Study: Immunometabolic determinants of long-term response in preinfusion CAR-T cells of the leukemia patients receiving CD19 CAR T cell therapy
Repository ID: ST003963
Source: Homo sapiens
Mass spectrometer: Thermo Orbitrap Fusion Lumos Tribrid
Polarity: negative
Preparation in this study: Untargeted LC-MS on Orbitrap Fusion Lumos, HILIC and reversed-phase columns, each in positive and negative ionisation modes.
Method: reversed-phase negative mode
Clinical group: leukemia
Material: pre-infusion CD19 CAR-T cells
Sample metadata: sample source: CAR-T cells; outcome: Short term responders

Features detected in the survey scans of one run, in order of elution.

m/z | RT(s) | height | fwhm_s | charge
689.0259 | 645 | 6.2e4 | 12 | -
641.0248 | 645 | 5.8e4 | 6 | -
270.9817 | 645 | 5.7e4 | 42 | -
411.0271 | 645 | 5.4e4 | 15 | -
198.9841 | 645 | 5.3e4 | 40 | -
897.5995 | 649 | 6.9e4 | 4 | -
851.5945 | 649 | 6.1e4 | 5 | -
202.0422 | 649 | 1.8e5 | 6 | -
202.1120 | 650 | 1.4e5 | 5 | -
201.0735 | 650 | 6.2e4 | 5 | -
202.0528 | 651 | 2.2e5 | 11 | -
202.4754 | 654 | 2.6e5 | 6 | -
136.8920 | 655 | 2.5e5 | 4 | -
135.8951 | 655 | 8.5e4 | 4 | -
119.9472 | 655 | 6.8e4 | 75 | -
178.2924 | 656 | 6.8e4 | 14 | -
854.5929 | 658 | 6.8e4 | 7 | -
761.0236 | 658 | 5.3e4 | 12 | -
202.0340 | 659 | 8.9e4 | 4 | -
202.0482 | 660 | 1.4e5 | 3 | -
201.9987 | 661 | 1.1e5 | 3 | -
202.0364 | 665 | 1.2e5 | 9 | -
202.0994 | 667 | 4.1e5 | 10 | -
201.9999 | 667 | 1.4e5 | 6 | -
808.2858 | 667 | 9.1e4 | 10 | -
201.0729 | 667 | 8.5e4 | 9 | -
559.0028 | 667 | 7.3e4 | 6 | -
645.0205 | 667 | 5.3e4 | 9 | -
117.9289 | 668 | 3.5e5 | 18 | -
201.6852 | 668 | 3.4e5 | 6 | -
202.1058 | 668 | 2.4e5 | 3 | -
808.3128 | 668 | 1.7e5 | 10 | -
572.9994 | 668 | 1.6e5 | 2 | -
553.0128 | 668 | 1.3e5 | 6 | -
516.9940 | 668 | 1.3e5 | 12 | -
647.0159 | 668 | 1.2e5 | 8 | -
583.0031 | 668 | 1.2e5 | 11 | -
669.0177 | 668 | 1.0e5 | 3 | -
683.0330 | 668 | 9.8e4 | 6 | -
549.0005 | 668 | 9.5e4 | 28 | -
